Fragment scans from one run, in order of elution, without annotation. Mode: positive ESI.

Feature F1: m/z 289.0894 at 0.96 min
77.0806 1
84.9603 1
86.0971 1
90.9771 11
91.9642 1
112.9029 1
127.0384 1
180.9812 1
185.0414 1
187.9405 4
205.9503 2
219.8982 2
220.9065 1
220.9349 4
237.9083 6
247.9611 1
265.9027 1
289.0894 100

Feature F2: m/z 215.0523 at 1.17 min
84.9603 4
116.0709 100
215.0516 24

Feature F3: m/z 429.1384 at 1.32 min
93.8564 3
110.9516 3
132.9873 3
138.8159 3
147.0396 3
161.0184 19
217.0468 8
229.1017 3
236.9986 6
237.0344 27
249.0735 4
310.6660 3
429.1367 100

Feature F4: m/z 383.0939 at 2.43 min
94.9932 3
101.0278 3
185.0420 24
221.0421 22
280.9932 4
383.0927 100

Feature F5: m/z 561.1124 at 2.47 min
84.9603 12
98.9758 49
110.9758 9
112.9915 11
116.9866 10
124.9911 23
140.9860 13
143.0015 57
158.9966 47
161.0123 25
167.0018 6
170.9975 11
177.0068 13
182.9964 13
185.0120 43
187.0283 6
201.0069 56
203.0231 12
215.0229 6
219.0175 100
225.0076 7
229.0370 6
237.0285 11
243.0175 28
245.0330 14
257.0335 9
261.0279 6
269.0343 6
287.0428 6
347.0643 31
351.0378 13
365.0754 6
369.0498 23
387.0590 11
497.0976 8
515.1024 23

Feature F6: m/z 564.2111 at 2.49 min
86.0065 9
132.0115 40
187.1112 4
189.1275 12
199.1124 9
217.1226 31
245.1161 4
259.0791 6
348.1264 100

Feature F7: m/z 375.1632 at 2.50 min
113.8971 4
317.1204 69
331.1363 14
375.1639 100

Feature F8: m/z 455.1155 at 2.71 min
147.0440 9
257.2178 4
279.3479 3
287.0731 41
455.1139 100

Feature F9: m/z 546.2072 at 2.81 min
85.0290 5
97.0288 3
122.0438 4
138.0222 9
140.0682 72
159.1178 3
187.1122 11
199.1117 24
201.1275 6
209.0808 4
217.1222 91
227.1061 19
229.1224 18
230.1298 23
233.1179 5
245.1171 100
269.1166 4
287.1273 3
348.1262 4

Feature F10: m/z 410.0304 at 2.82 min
81.0339 4
135.0437 15
144.9585 9
157.9659 7
178.9786 7
185.9610 8
186.9689 4
194.9747 4
196.9902 5
200.1142 4
202.1307 7
206.9745 7
207.9815 35
215.9711 4
222.9686 5
224.9846 7
230.1262 10
235.9765 62
239.0006 4
247.1320 4
248.1372 8
248.9857 11
249.9942 4
250.9643 9
253.9868 17
263.9713 75
266.9951 26
268.0025 17
289.9885 4
294.9899 13
304.0035 7
307.9973 100
321.0057 17
334.0142 10
351.0194 5
410.0300 14

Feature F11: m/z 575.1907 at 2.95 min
85.0291 5
217.0474 14
251.0894 7
361.0892 14
413.0872 5
413.1419 100
431.2459 4
481.7720 4
531.2114 4

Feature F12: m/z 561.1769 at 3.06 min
85.0290 10
86.0321 2
87.0445 7
88.0478 2
97.0288 22
98.0323 4
115.0390 16
116.0427 4
117.0698 3
127.0391 3
133.0497 7
134.0527 3
145.0486 2
217.1589 3
229.0710 4
232.1461 3
235.0942 27
284.2561 2
322.3458 2
403.3161 2
458.4403 2
497.1602 5
525.1561 22
543.1640 6
561.1768 100

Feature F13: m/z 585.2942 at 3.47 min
133.0649 9
177.0544 9
195.0652 88
211.1123 4
217.1228 3
247.1328 14
585.2880 100

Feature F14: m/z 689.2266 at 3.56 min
77.1122 4
83.0499 5
140.0341 41
140.1323 5
141.0384 7
265.1098 11
327.1613 8
387.1821 11
451.0852 9
451.1432 100
625.1790 40
657.1988 18

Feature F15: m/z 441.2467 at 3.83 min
81.0705 8
85.0291 8
93.0705 7
95.0497 10
95.0860 14
97.0288 6
105.0702 7
107.0861 10
109.1015 11
119.0857 13
121.1017 7
131.0855 8
133.1013 10
145.1015 15
147.1170 6
149.1329 8
157.1013 6
159.1172 9
161.1328 7
163.1483 9
173.1321 12
175.1489 8
185.1334 5
187.1482 30
189.1641 10
201.1644 11
203.1431 10
205.1592 11
213.1640 5
215.1799 9
229.1957 7
255.2114 5
361.1057 11
405.0941 7
423.3243 5
441.2459 100

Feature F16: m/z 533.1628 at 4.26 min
189.1721 5
199.1876 5
202.7684 5
292.3430 5
355.1135 12
367.0793 15
399.1048 81
431.1288 7
501.1411 25
533.1636 100

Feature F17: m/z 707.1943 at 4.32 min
78.0742 3
171.0401 5
198.0290 36
201.0524 16
202.0597 36
228.0398 4
229.0472 47
230.0551 40
231.0628 7
243.0265 7
244.0347 8
245.0412 24
248.0654 100
260.0650 51
469.1119 5
481.1165 10
657.1576 5
669.5197 4
689.1818 15
707.1947 10

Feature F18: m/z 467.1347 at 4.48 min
175.0730 4
192.0391 5
197.0209 29
199.0372 4
201.1632 5
203.0679 18
229.0471 100
231.0255 6
231.0625 11
245.0425 4
259.0580 17
261.0732 25
263.0888 15
359.0875 3
391.1161 4
407.0707 3
411.1050 9
423.1411 6
435.1069 17
439.0995 9

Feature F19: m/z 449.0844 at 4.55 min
95.0859 3
109.1016 3
175.0398 7
176.0429 6
187.1483 3
193.0492 10
194.0523 4
207.0652 28
208.0687 23
229.0477 6
237.1636 13
243.0263 100
405.0948 39
449.0848 18

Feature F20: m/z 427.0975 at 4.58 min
119.0498 8
133.0284 31
147.0445 8
159.0443 12
161.0233 92
161.0606 11
165.0554 14
173.0239 9
175.0396 17
189.0551 15
191.0343 10
191.0701 25
193.0495 100
203.0695 13
205.0494 36
207.0292 8
207.0651 31
221.0443 25
251.0715 9
261.0558 11
275.0703 8
279.0664 12
285.0408 8
289.0503 14
307.0618 9
311.0924 10
317.0437 23
321.0771 17
335.0559 11
345.0416 14
349.0716 17
363.0872 10
367.0816 28
377.0674 18
395.0761 16
395.1195 8

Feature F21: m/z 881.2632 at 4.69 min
198.0292 3
207.0654 3
229.0471 100
231.0628 3
245.0781 18
391.1142 21
405.0954 3
419.1097 5
423.1431 5
435.1042 3
437.1197 11
451.1356 26
469.1500 23

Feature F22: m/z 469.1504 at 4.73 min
197.0210 7
198.0287 12
199.0367 10
213.0517 18
217.0836 33
229.0470 30
231.0622 8
245.0783 100
353.1002 3
373.0667 6
377.1004 5
391.1150 5
395.1462 4
405.0935 15
409.1262 11
419.1103 9
423.1428 8
437.1216 23
451.1364 26
469.1555 15

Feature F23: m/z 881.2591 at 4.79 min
99.0164 3
114.9743 4
197.0212 16
198.0291 9
199.0371 5
229.0471 100
231.0630 11
314.6682 3
351.2015 4
373.0683 7
391.1163 9
405.0947 14
435.1036 6
437.1209 42
451.1363 11
469.1501 25
491.3184 4
625.7002 3

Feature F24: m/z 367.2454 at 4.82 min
219.0812 7
244.7552 5
247.0759 8
254.0979 5
255.1341 20
275.0715 15
299.1229 47
307.0958 12
335.0906 19
367.2455 100

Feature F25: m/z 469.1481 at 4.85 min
187.1476 4
197.0208 23
198.0288 21
199.0357 16
200.0343 3
202.0601 3
229.0471 100
231.0628 21
245.0781 5
261.0734 3
373.0682 15
377.0988 9
391.1151 7
395.1460 3
405.0945 21
409.1269 8
419.1104 6
423.1432 5
437.1200 29
441.1516 7
451.1361 10
469.1485 6

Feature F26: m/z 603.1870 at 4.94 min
131.0492 5
159.0441 54
175.0387 8
189.0554 13
191.0703 100
207.0657 10
259.0747 5
301.8588 6
382.2934 6
387.2475 5
603.1876 38

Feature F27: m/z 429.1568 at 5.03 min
119.0863 4
131.0499 6
159.0439 32
161.0598 9
165.0914 4
175.0391 13
179.0711 3
189.0546 32
190.0625 28
191.0345 4
191.0702 100
193.0866 6
205.0493 8
206.0571 4
207.0648 11
221.0806 31
277.0852 4
337.1079 7
347.0935 5
365.1015 23
397.1281 23

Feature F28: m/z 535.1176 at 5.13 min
91.9458 3
140.1333 4
167.9045 4
196.1659 4
205.2394 4
261.0733 5
296.1068 5
379.1507 7
391.1138 7
423.1433 15
430.4739 4
435.1036 19
448.7207 4
467.1313 100

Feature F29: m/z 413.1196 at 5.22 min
147.0439 20
165.0548 4
175.0390 38
191.0339 7
192.0376 4
193.0504 24
205.0494 20
206.0564 44
207.0649 100
208.0623 29
247.0777 3
275.0692 3
303.0647 21
307.0974 3
331.0599 4
335.0898 3
349.0642 5
363.0849 19

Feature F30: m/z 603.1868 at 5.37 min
119.0858 4
131.0491 7
159.0439 62
175.0392 4
189.0542 10
191.0701 100
603.1858 43

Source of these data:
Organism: Stachytarpheta cayennensis
MS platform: Q Exactive
Latitude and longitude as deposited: 21.63 N, 158.05 W
Method: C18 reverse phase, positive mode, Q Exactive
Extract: methanol-water (4:1)
Material: plant
Title: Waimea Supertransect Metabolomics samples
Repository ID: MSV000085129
